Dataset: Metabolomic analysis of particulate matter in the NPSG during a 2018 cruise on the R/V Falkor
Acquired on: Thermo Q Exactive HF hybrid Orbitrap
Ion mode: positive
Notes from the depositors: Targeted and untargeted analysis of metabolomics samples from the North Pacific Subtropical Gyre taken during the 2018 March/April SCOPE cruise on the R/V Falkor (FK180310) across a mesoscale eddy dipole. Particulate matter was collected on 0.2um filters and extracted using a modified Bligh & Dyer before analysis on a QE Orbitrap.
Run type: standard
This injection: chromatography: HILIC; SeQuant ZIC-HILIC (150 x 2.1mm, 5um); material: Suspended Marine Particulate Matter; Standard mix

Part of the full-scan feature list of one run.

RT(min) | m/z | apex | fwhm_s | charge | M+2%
9.43 | 167.958 | 5.4e4 | 22 | - | -
9.43 | 269.139 | 3.9e4 | 7 | - | -
9.43 | 199.005 | 3.6e4 | 6 | - | -
9.44 | 116.118 | 1.8e5 | 15 | - | -
9.44 | 293.931 | 9.3e4 | 43 | - | -
9.44 | 723.052 | 8.9e4 | 20 | - | -
9.44 | 176.992 | 5.5e4 | 35 | - | -
9.44 | 875.072 | 4.9e4 | 12 | - | -
9.46 | 111.039 | 1.2e5 | 26 | - | -
9.46 | 341.045 | 5.7e4 | 16 | - | -
9.49 | 90.055 | 2.1e5 | 15 | - | -
9.49 | 128.983 | 8.7e4 | 27 | - | -
9.49 | 132.984 | 5.5e4 | 35 | - | -
9.49 | 277.906 | 4.2e4 | 21 | - | -
9.49 | 210.113 | 3.9e4 | 7 | - | -
9.50 | 266.913 | 1.1e5 | 40 | - | -
9.50 | 275.956 | 1.0e5 | 50 | - | -
9.50 | 409.014 | 4.2e4 | 7 | - | -
9.52 | 236.926 | 1.2e5 | 52 | - | -
9.52 | 158.118 | 7.2e4 | 11 | - | -
9.52 | 190.144 | 5.0e4 | 7 | - | -
9.52 | 199.014 | 4.3e4 | 7 | - | -
9.52 | 185.154 | 4.2e4 | 7 | - | -
9.52 | 174.011 | 4.2e4 | 10 | - | -
9.52 | 266.930 | 3.6e4 | 11 | - | -
9.53 | 157.939 | 6.8e4 | 57 | - | -
9.53 | 264.916 | 6.6e4 | 43 | - | -
9.53 | 303.903 | 5.8e4 | 39 | - | -
9.53 | 195.088 | 4.3e4 | 5 | - | -
9.53 | 115.095 | 3.7e4 | 11 | - | -
9.55 | 156.032 | 9.5e4 | 21 | - | -
9.55 | 385.849 | 9.2e4 | 44 | - | -
9.55 | 254.901 | 6.8e4 | 43 | - | -
9.55 | 128.118 | 3.4e4 | 8 | - | -
9.57 | 292.888 | 6.4e4 | 53 | - | -
9.57 | 241.155 | 5.0e4 | 8 | - | -
9.57 | 135.102 | 4.7e4 | 11 | - | -
9.57 | 384.853 | 3.8e4 | 11 | - | -
9.60 | 258.991 | 4.3e4 | 7 | - | -
9.61 | 134.081 | 1.7e5 | 14 | - | -
